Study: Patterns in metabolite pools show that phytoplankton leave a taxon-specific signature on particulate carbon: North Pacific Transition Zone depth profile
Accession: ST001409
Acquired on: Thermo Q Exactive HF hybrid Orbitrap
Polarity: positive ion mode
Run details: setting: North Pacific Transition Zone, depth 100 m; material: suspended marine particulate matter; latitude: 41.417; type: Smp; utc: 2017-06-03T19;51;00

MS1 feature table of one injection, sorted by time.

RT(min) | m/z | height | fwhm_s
14.55 | 169.122 | 3.1e4 | 90
14.55 | 171.102 | 2.3e4 | 20
14.56 | 599.955 | 3.6e4 | 24
14.56 | 244.024 | 2.8e4 | 59
14.56 | 155.118 | 2.6e4 | 24
14.56 | 158.097 | 2.5e4 | 78
14.56 | 326.925 | 2.4e4 | 6
14.56 | 216.124 | 2.4e4 | 18
14.58 | 407.936 | 1.6e5 | 28
14.58 | 596.897 | 1.5e5 | 33
14.58 | 711.892 | 1.3e5 | 27
14.58 | 597.959 | 1.2e5 | 39
14.58 | 231.994 | 9.8e4 | 18
14.58 | 458.883 | 8.0e4 | 28
14.58 | 713.888 | 4.4e4 | 28
14.58 | 667.837 | 4.2e4 | 17
14.58 | 192.138 | 3.1e4 | 30
14.58 | 310.952 | 2.8e4 | 16
14.58 | 407.042 | 2.7e4 | 40
14.58 | 460.881 | 2.4e4 | 7
14.59 | 708.498 | 1.3e5 | 19
14.59 | 826.985 | 1.3e5 | 21
14.59 | 880.988 | 1.3e5 | 19
14.59 | 881.987 | 1.2e5 | 7
14.59 | 883.484 | 6.4e4 | 10
14.59 | 826.885 | 5.8e4 | 16
14.59 | 598.894 | 4.3e4 | 25
14.59 | 665.839 | 4.1e4 | 34
14.59 | 134.034 | 4.0e4 | 20
14.59 | 276.053 | 3.8e4 | 26
14.59 | 368.905 | 3.6e4 | 32
14.61 | 482.000 | 1.2e5 | 22
14.61 | 651.001 | 9.9e4 | 5
14.61 | 456.885 | 9.4e4 | 36
14.61 | 692.968 | 8.5e4 | 16
14.61 | 367.007 | 7.2e4 | 18
14.61 | 122.547 | 5.9e4 | 38
14.61 | 322.847 | 5.3e4 | 52
14.61 | 227.527 | 5.1e4 | 7
14.61 | 804.979 | 3.6e4 | 16
14.61 | 637.028 | 3.6e4 | 16
14.61 | 261.997 | 3.5e4 | 48
14.61 | 369.950 | 3.3e4 | 17
14.61 | 274.274 | 3.3e4 | 161
14.61 | 814.478 | 2.9e4 | 14
14.61 | 335.964 | 2.7e4 | 19
14.61 | 391.959 | 2.7e4 | 19
14.61 | 175.087 | 2.4e4 | 107
14.62 | 324.846 | 6.4e4 | 53
14.62 | 593.503 | 5.8e4 | 16
14.62 | 367.952 | 5.7e4 | 22
14.62 | 161.059 | 5.1e4 | 33
14.62 | 483.899 | 4.6e4 | 19
14.62 | 252.022 | 3.7e4 | 10
14.62 | 120.102 | 3.6e4 | 57
14.62 | 150.055 | 3.6e4 | 19
14.62 | 465.925 | 2.5e4 | 6
14.62 | 156.138 | 2.3e4 | 10
14.64 | 825.988 | 1.5e5 | 17
14.64 | 145.979 | 1.2e5 | 509
14.64 | 712.953 | 9.5e4 | 36
14.64 | 347.985 | 5.2e4 | 16
14.64 | 827.946 | 4.4e4 | 29
14.64 | 536.007 | 4.0e4 | 12
14.64 | 871.975 | 3.9e4 | 18
14.64 | 691.971 | 3.7e4 | 7
14.65 | 232.999 | 9.1e4 | 25
14.65 | 265.104 | 2.8e4 | 43
14.65 | 228.232 | 2.8e4 | 83
14.65 | 89.060 | 2.4e4 | 11
14.67 | 767.992 | 5.0e4 | 6
14.67 | 882.984 | 4.4e4 | 13
14.67 | 120.982 | 3.1e4 | 74
14.67 | 250.010 | 3.0e4 | 15
14.67 | 93.074 | 2.7e4 | 18
14.69 | 292.048 | 4.4e4 | 31
14.69 | 132.633 | 4.0e4 | 14
14.69 | 133.425 | 3.4e4 | 28
14.69 | 198.185 | 3.0e4 | 84
14.70 | 210.113 | 3.2e4 | 24
14.70 | 141.066 | 2.8e4 | 9
14.72 | 579.970 | 3.6e4 | 14
14.72 | 193.109 | 2.4e4 | 27
14.73 | 150.091 | 3.1e4 | 98
14.75 | 482.965 | 1.2e5 | 44
14.75 | 172.153 | 3.1e4 | 214
14.75 | 161.096 | 3.1e4 | 396
14.75 | 141.102 | 2.7e4 | 14
14.75 | 150.066 | 2.5e4 | 14
14.75 | 175.087 | 2.3e4 | 85
14.76 | 367.971 | 1.3e5 | 43
14.76 | 101.108 | 6.8e4 | 44
14.76 | 241.003 | 6.1e4 | 36
14.76 | 179.010 | 6.0e4 | 39
14.76 | 235.950 | 4.2e4 | 51
14.76 | 94.113 | 2.4e4 | 12
14.78 | 147.978 | 5.3e4 | 201
14.78 | 170.092 | 2.9e4 | 16
14.78 | 234.134 | 2.9e4 | 49
14.78 | 522.036 | 2.9e4 | 33
14.78 | 91.095 | 2.6e4 | 105
14.79 | 252.013 | 6.6e4 | 7
14.79 | 366.010 | 4.3e4 | 16
14.79 | 185.117 | 3.3e4 | 8
14.79 | 691.970 | 3.2e4 | 6
14.79 | 111.039 | 3.2e4 | 22
14.84 | 155.082 | 2.8e4 | 215
14.84 | 156.102 | 2.4e4 | 6
14.84 | 135.066 | 2.3e4 | 15
14.86 | 136.076 | 3.1e4 | 144
14.87 | 326.844 | 3.5e4 | 66
14.87 | 288.290 | 2.6e4 | 63
14.87 | 465.925 | 2.6e4 | 12
14.92 | 637.030 | 2.7e4 | 9
14.92 | 714.949 | 2.7e4 | 20
14.93 | 130.065 | 2.4e4 | 35
14.95 | 190.098 | 2.9e4 | 158
14.96 | 279.019 | 3.3e4 | 64
14.96 | 191.164 | 2.5e4 | 109
14.96 | 199.169 | 2.4e4 | 162
14.96 | 484.961 | 2.3e4 | 24
14.98 | 192.888 | 5.1e4 | 136
14.98 | 91.030 | 3.3e4 | 133
14.98 | 149.931 | 3.2e4 | 95
14.98 | 181.122 | 3.1e4 | 98
14.99 | 223.977 | 1.3e5 | 123
14.99 | 251.985 | 5.2e4 | 32
14.99 | 73.077 | 3.9e4 | 58
14.99 | 122.097 | 2.7e4 | 408
14.99 | 192.138 | 2.6e4 | 24
15.01 | 444.867 | 1.3e5 | 49
15.01 | 256.264 | 3.4e4 | 159
15.01 | 284.295 | 2.9e4 | 106
15.01 | 279.890 | 2.8e4 | 12
15.01 | 169.086 | 2.5e4 | 33
15.03 | 227.527 | 2.6e4 | 22
15.03 | 238.915 | 2.5e4 | 27
15.03 | 204.124 | 2.4e4 | 12
15.04 | 251.991 | 1.3e5 | 99
15.04 | 446.865 | 3.1e4 | 57
15.04 | 223.116 | 2.4e4 | 30
15.06 | 442.869 | 1.2e5 | 56
15.06 | 177.054 | 6.5e4 | 186
15.07 | 105.954 | 1.2e5 | 542
15.07 | 339.920 | 3.1e4 | 71
15.07 | 111.039 | 2.8e4 | 10
15.07 | 183.161 | 2.5e4 | 79
15.07 | 187.108 | 2.4e4 | 8
15.07 | 144.113 | 2.4e4 | 26
15.09 | 210.087 | 3.6e4 | 234
15.14 | 82.066 | 2.9e4 | 365
15.14 | 136.105 | 2.3e4 | 26
15.17 | 270.279 | 3.9e4 | 133
15.18 | 254.973 | 2.5e4 | 44
15.20 | 94.113 | 3.2e4 | 42
15.20 | 187.999 | 3.1e4 | 57
15.20 | 152.071 | 2.5e4 | 223
15.26 | 84.045 | 3.8e4 | 74
15.26 | 167.082 | 3.5e4 | 270
15.28 | 85.040 | 2.7e4 | 378
15.28 | 171.102 | 2.5e4 | 128
15.28 | 336.326 | 2.5e4 | 119
15.29 | 75.056 | 1.0e5 | 154
15.29 | 356.938 | 3.6e4 | 66
15.29 | 193.109 | 2.4e4 | 160
15.31 | 222.149 | 2.8e4 | 86
15.31 | 326.925 | 2.7e4 | 69
15.31 | 175.098 | 2.6e4 | 84
15.32 | 354.940 | 8.6e4 | 75
15.32 | 194.887 | 4.4e4 | 226
15.34 | 114.055 | 2.6e4 | 107
15.37 | 138.091 | 3.0e4 | 460
15.37 | 236.985 | 2.9e4 | 55
15.39 | 139.075 | 2.5e4 | 127
15.39 | 150.066 | 2.3e4 | 182
15.40 | 189.160 | 6.0e4 | 17
15.42 | 147.931 | 4.2e4 | 62
15.43 | 156.138 | 2.3e4 | 132
15.47 | 397.912 | 5.9e4 | 108
15.48 | 147.076 | 2.7e4 | 154
15.50 | 767.972 | 3.8e4 | 43
15.50 | 102.075 | 2.4e4 | 165
15.51 | 106.087 | 1.0e5 | 426
15.51 | 883.964 | 3.1e4 | 12
15.51 | 882.966 | 2.8e4 | 15
15.51 | 185.117 | 2.7e4 | 23
15.51 | 179.093 | 2.5e4 | 124
15.58 | 826.467 | 2.9e4 | 20
15.59 | 384.221 | 3.4e4 | 218
15.59 | 825.469 | 3.1e4 | 41
15.59 | 141.102 | 2.5e4 | 62
15.63 | 710.475 | 2.5e4 | 25
15.69 | 219.899 | 6.4e4 | 451
15.69 | 399.911 | 5.6e4 | 89
15.69 | 74.072 | 4.1e4 | 193
15.69 | 128.107 | 3.0e4 | 280
15.72 | 165.009 | 4.2e4 | 142
15.73 | 127.070 | 2.8e4 | 270
15.73 | 191.093 | 2.8e4 | 142
15.73 | 133.097 | 2.7e4 | 38
15.81 | 96.064 | 7.6e4 | 395
15.81 | 827.947 | 4.7e4 | 59
15.81 | 400.992 | 3.8e4 | 42
15.81 | 158.081 | 2.5e4 | 259
15.81 | 185.117 | 2.3e4 | 41
15.83 | 398.994 | 8.1e4 | 35
15.83 | 414.989 | 3.9e4 | 28
15.83 | 130.098 | 3.2e4 | 202
15.83 | 166.086 | 3.2e4 | 95
15.83 | 228.232 | 2.5e4 | 30
15.83 | 107.061 | 2.4e4 | 100
15.84 | 188.128 | 3.2e4 | 367
15.84 | 357.968 | 2.8e4 | 39
15.84 | 826.884 | 2.6e4 | 59
15.84 | 157.097 | 2.5e4 | 144
15.84 | 243.207 | 2.5e4 | 302
15.86 | 181.108 | 3.0e4 | 232
15.86 | 113.060 | 2.7e4 | 177
15.86 | 713.888 | 2.5e4 | 11
15.89 | 164.082 | 3.1e4 | 331
15.89 | 134.071 | 2.8e4 | 331
15.89 | 599.955 | 2.6e4 | 83
15.89 | 132.066 | 2.3e4 | 43
15.91 | 400.244 | 1.4e5 | 268
15.91 | 167.123 | 3.4e4 | 17
15.91 | 107.050 | 2.3e4 | 89
15.92 | 213.094 | 7.4e4 | 14
15.92 | 94.113 | 2.4e4 | 17
15.92 | 114.103 | 2.3e4 | 57
16.00 | 254.973 | 2.4e4 | 72
16.00 | 146.081 | 2.4e4 | 76
16.02 | 126.055 | 2.5e4 | 214
16.19 | 128.118 | 2.7e4 | 112
16.22 | 193.002 | 2.4e4 | 79
16.23 | 714.949 | 2.9e4 | 56
16.23 | 123.965 | 2.6e4 | 15
16.23 | 483.899 | 2.5e4 | 64
16.23 | 141.091 | 2.3e4 | 94
16.27 | 127.062 | 3.1e4 | 335
16.31 | 169.097 | 3.1e4 | 63
16.39 | 168.596 | 3.7e4 | 24
16.49 | 308.091 | 2.9e4 | 8
16.50 | 285.030 | 2.5e4 | 170
16.55 | 717.909 | 4.1e4 | 70
16.56 | 113.035 | 3.1e4 | 330
16.56 | 192.138 | 2.4e4 | 123
16.60 | 716.847 | 4.9e4 | 86
16.67 | 486.859 | 9.2e4 | 151
16.67 | 601.853 | 6.2e4 | 94
16.67 | 602.915 | 5.5e4 | 98
16.67 | 483.899 | 2.4e4 | 8
16.71 | 721.802 | 3.3e4 | 87
16.72 | 487.921 | 5.8e4 | 93
16.72 | 606.809 | 4.2e4 | 81
16.74 | 101.060 | 2.4e4 | 107
16.77 | 213.094 | 6.1e4 | 16
16.78 | 607.870 | 2.9e4 | 120
16.89 | 372.927 | 7.2e4 | 119
16.94 | 115.087 | 2.5e4 | 120
16.96 | 85.051 | 5.0e4 | 419
16.96 | 210.113 | 2.5e4 | 240
17.05 | 170.068 | 8.4e4 | 17
17.06 | 297.003 | 3.1e4 | 107
17.11 | 491.814 | 4.7e4 | 142
17.13 | 151.050 | 2.9e4 | 327
17.17 | 63.064 | 1.4e5 | 412
17.19 | 63.058 | 2.9e4 | 394
17.19 | 223.116 | 2.5e4 | 33
17.19 | 89.035 | 2.3e4 | 164
17.21 | 147.113 | 8.5e4 | 29
17.21 | 371.865 | 5.3e4 | 147
17.21 | 537.796 | 2.9e4 | 139
17.22 | 412.892 | 8.4e4 | 161
17.22 | 447.038 | 2.8e4 | 143
17.22 | 82.053 | 2.5e4 | 36
17.25 | 400.992 | 2.5e4 | 36
17.28 | 136.062 | 3.2e4 | 305
17.31 | 444.867 | 3.6e4 | 42
17.35 | 88.051 | 3.1e4 | 287
17.38 | 301.959 | 8.2e4 | 159
17.39 | 442.869 | 4.7e4 | 38
17.39 | 497.831 | 2.4e4 | 99
17.39 | 357.968 | 2.3e4 | 36
17.41 | 398.994 | 5.4e4 | 39
17.41 | 182.009 | 5.2e4 | 182
17.41 | 421.908 | 3.8e4 | 120
17.41 | 423.183 | 3.6e4 | 115
17.44 | 611.763 | 2.5e4 | 106
17.49 | 209.013 | 3.1e4 | 94
17.49 | 132.077 | 2.7e4 | 193
17.49 | 120.982 | 2.6e4 | 45
17.49 | 145.097 | 2.3e4 | 14
17.50 | 123.965 | 2.5e4 | 68
17.50 | 149.931 | 2.4e4 | 10
17.53 | 73.077 | 2.3e4 | 104
17.56 | 178.986 | 7.3e4 | 106
17.56 | 240.906 | 3.7e4 | 155
17.58 | 214.984 | 3.6e4 | 97
17.58 | 398.802 | 3.1e4 | 32
17.60 | 158.097 | 2.4e4 | 59
17.61 | 492.876 | 3.4e4 | 118
17.63 | 180.982 | 3.8e4 | 72
17.63 | 582.952 | 2.6e4 | 65
17.64 | 377.882 | 4.8e4 | 128
17.66 | 158.986 | 2.6e4 | 111
17.74 | 156.991 | 6.5e4 | 271
17.74 | 166.050 | 3.3e4 | 230
17.74 | 274.274 | 2.4e4 | 60
17.75 | 139.988 | 7.5e4 | 110
17.75 | 164.971 | 3.6e4 | 79
17.75 | 178.098 | 2.7e4 | 294
17.80 | 181.014 | 4.1e4 | 102
17.85 | 176.122 | 4.3e4 | 15
17.89 | 269.035 | 9.7e4 | 290
17.89 | 148.060 | 2.9e4 | 180
17.92 | 207.018 | 7.1e4 | 111
17.92 | 141.983 | 3.1e4 | 91
17.94 | 357.098 | 6.6e4 | 271
17.96 | 101.108 | 2.4e4 | 49
17.96 | 82.053 | 2.3e4 | 43
18.02 | 223.116 | 2.6e4 | 31
18.03 | 463.004 | 2.6e4 | 124
18.03 | 582.953 | 2.4e4 | 74
18.03 | 133.105 | 2.4e4 | 256
18.05 | 154.990 | 2.4e4 | 16
18.07 | 191.093 | 2.4e4 | 83
18.08 | 417.847 | 1.1e5 | 146
18.10 | 193.002 | 7.2e4 | 90
18.10 | 587.908 | 2.9e4 | 146
18.10 | 168.123 | 2.5e4 | 68
18.10 | 156.102 | 2.4e4 | 73
18.11 | 451.994 | 3.3e4 | 146
18.11 | 194.997 | 3.0e4 | 95
18.13 | 532.841 | 2.3e4 | 40
18.22 | 213.094 | 5.5e4 | 8
18.24 | 278.862 | 4.8e4 | 150
18.24 | 467.959 | 4.7e4 | 119
18.25 | 502.787 | 2.9e4 | 139
18.27 | 273.148 | 9.0e4 | 153
18.27 | 473.976 | 7.0e4 | 149
18.27 | 244.024 | 2.7e4 | 28
18.32 | 339.264 | 2.4e4 | 98
18.33 | 218.975 | 1.3e5 | 172
18.35 | 439.829 | 4.6e4 | 82
18.36 | 442.869 | 3.7e4 | 237
18.38 | 376.820 | 2.5e4 | 106
18.39 | 322.848 | 3.1e4 | 243
18.42 | 317.924 | 3.7e4 | 89
18.42 | 144.934 | 3.2e4 | 118
18.49 | 496.770 | 2.7e4 | 112
18.50 | 518.752 | 2.3e4 | 47
18.53 | 297.898 | 9.5e4 | 147
18.53 | 389.036 | 4.9e4 | 138
18.55 | 398.801 | 3.6e4 | 84
18.57 | 236.985 | 3.1e4 | 151
18.63 | 132.066 | 2.4e4 | 82
18.71 | 382.837 | 1.0e5 | 145
18.73 | 341.104 | 1.0e5 | 211
18.73 | 149.014 | 7.7e4 | 346
18.73 | 285.964 | 6.6e4 | 157
18.73 | 213.094 | 5.1e4 | 28
18.74 | 166.015 | 6.2e4 | 165
18.74 | 405.913 | 3.6e4 | 35
18.74 | 261.005 | 2.4e4 | 124
18.82 | 158.913 | 3.9e4 | 169
18.82 | 157.097 | 2.5e4 | 166
18.83 | 428.276 | 7.5e4 | 274
18.83 | 264.884 | 3.8e4 | 146
18.90 | 297.050 | 4.4e4 | 217
18.92 | 258.967 | 2.9e4 | 68
18.92 | 199.930 | 2.4e4 | 39
18.93 | 284.197 | 3.0e4 | 187
18.93 | 113.060 | 2.6e4 | 251
18.96 | 281.983 | 5.1e4 | 95
18.96 | 404.819 | 3.7e4 | 96
18.96 | 593.925 | 2.6e4 | 142
18.98 | 354.026 | 1.4e5 | 171
18.98 | 383.400 | 2.4e4 | 154
19.01 | 319.880 | 9.5e4 | 92
19.01 | 210.113 | 2.3e4 | 117
19.02 | 489.941 | 2.8e4 | 53
19.04 | 420.784 | 2.9e4 | 78
19.04 | 239.001 | 2.4e4 | 83
19.04 | 244.024 | 2.4e4 | 42
19.06 | 151.012 | 3.9e4 | 249
19.06 | 261.997 | 2.4e4 | 117
19.12 | 136.076 | 2.6e4 | 141
19.14 | 259.148 | 4.6e4 | 51
19.15 | 341.861 | 7.7e4 | 83
19.15 | 340.828 | 4.5e4 | 36
19.15 | 376.008 | 3.7e4 | 50
19.15 | 315.959 | 3.0e4 | 96
19.15 | 417.897 | 2.5e4 | 60
19.17 | 166.916 | 2.5e4 | 76
19.17 | 305.894 | 2.5e4 | 67
19.18 | 369.991 | 4.5e4 | 57
19.18 | 89.035 | 2.4e4 | 113
19.20 | 339.264 | 2.5e4 | 34
19.22 | 198.896 | 3.4e4 | 37
19.23 | 238.889 | 1.1e5 | 136
